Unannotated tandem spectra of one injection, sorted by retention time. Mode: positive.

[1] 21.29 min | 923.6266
923.626   100
921.596   7
639.355   2
640.358   1

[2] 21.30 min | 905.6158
905.617   100
595.329   1
903.603   1
667.349   1

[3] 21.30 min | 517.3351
517.334   100
311.295   1

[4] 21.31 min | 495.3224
495.321   100
311.294   1

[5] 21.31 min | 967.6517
967.652   100
965.619   4
683.381   2
684.384   1

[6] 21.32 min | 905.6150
905.615   100
595.328   2
903.600   1
667.351   1

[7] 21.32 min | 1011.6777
1011.678   100
727.407   3
1009.658   2
728.410   1

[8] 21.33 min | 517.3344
517.333   100
311.295   1

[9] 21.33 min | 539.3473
539.346   100
311.294   1

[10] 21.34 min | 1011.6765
1011.677   100
1009.645   3
727.406   3
728.410   1
683.381   1

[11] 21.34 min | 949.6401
949.641   100
639.354   2
947.640   1
711.375   1
640.357   1

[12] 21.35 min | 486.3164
486.316   100
311.294   3
312.298   1
337.312   1
89.060   1

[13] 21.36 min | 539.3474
539.347   100
311.295   1

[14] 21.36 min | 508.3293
508.329   100
311.295   5
312.298   2
467.349   1

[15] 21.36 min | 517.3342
517.334   100
311.294   2

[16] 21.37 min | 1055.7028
1055.705   100
771.433   4
1053.691   2
772.437   2
727.406   1
613.442   1
773.441   1

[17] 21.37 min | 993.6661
993.668   100
683.382   2
991.675   2
755.401   1
990.674   1
684.384   1

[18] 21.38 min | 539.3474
539.347   100
311.294   1
90.977   1

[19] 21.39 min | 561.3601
561.360   100
311.295   1
558.857   1
530.342   1

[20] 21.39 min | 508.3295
508.329   100
467.349   3
311.295   2
468.351   1

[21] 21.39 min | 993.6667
993.669   100
683.381   3
991.672   1
990.674   1
755.404   1
684.385   1
797.451   1

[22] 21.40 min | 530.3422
530.341   100
311.294   5
312.298   1

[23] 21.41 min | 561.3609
561.360   100
311.295   1
530.344   1

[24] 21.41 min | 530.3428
530.342   100
311.295   3
312.298   1
337.313   1

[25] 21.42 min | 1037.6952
1037.696   100
727.407   4
728.410   1
1035.685   1
799.428   1
841.479   1

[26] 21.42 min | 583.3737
583.374   100
580.871   1
581.375   1
552.355   1
311.295   1
581.870   1
552.856   1

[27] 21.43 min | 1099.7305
1099.732   100
815.459   6
1097.722   3
1097.703   3
816.464   2
899.600   1
817.468   1
771.437   1

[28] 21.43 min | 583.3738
583.374   100
552.356   1
311.295   1
580.870   1
581.373   1
552.858   1

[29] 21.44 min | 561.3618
561.360   100
311.295   1
530.341   1

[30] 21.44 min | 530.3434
530.342   100
527.839   1
311.295   1
337.310   1
528.340   1
495.400   1

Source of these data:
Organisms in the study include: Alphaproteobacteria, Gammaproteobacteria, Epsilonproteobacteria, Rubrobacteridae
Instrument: maXis
Extract: acetone extract of biomass
Material: bacterial cells
Method: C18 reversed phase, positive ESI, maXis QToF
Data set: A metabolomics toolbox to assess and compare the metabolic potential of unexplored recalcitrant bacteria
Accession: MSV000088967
